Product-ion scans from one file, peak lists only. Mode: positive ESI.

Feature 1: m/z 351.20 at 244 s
mz,intensity
102.0095,31
102.0155,38
102.0314,17
105.0686,42
105.0742,21
110.0187,60
111.0207,30
113.9646,27
115.0518,32
119.0892,22
120.0247,94
120.0812,49
121.0622,49
128.9496,27
130.0068,31
130.0145,17
131.0842,26
133.0656,28
135.0793,17
143.0829,22
145.0659,26
147.0438,83
148.0517,25
149.0967,17
155.0869,17
158.0724,25
159.0797,24
160.0547,16
161.0537,43
161.0621,100
162.0619,35
175.0757,31
204.0802,35
205.0876,23
219.0912,18
219.1036,34

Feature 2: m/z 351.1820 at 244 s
mz,intensity
247.0955,1
249.1050,1
249.1149,2
265.1073,23
266.1024,2
266.1167,2
267.1095,2
267.1237,13
268.1123,1
268.1291,1
333.1740,2
335.1785,2
335.1981,1
351.1814,100

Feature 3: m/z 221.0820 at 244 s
mz,intensity
120.0788,3
176.0476,6
177.0546,34
178.0593,5
205.0497,9
206.0584,100
207.0616,14
221.0816,81

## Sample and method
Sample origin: Fungi
Acquired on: Xevo G2-S QTof
Setting: Brazilian Amazon
Method: Xevo G2-S QTof
Project: Metabolomic data of Fungus from Brazilian amazon
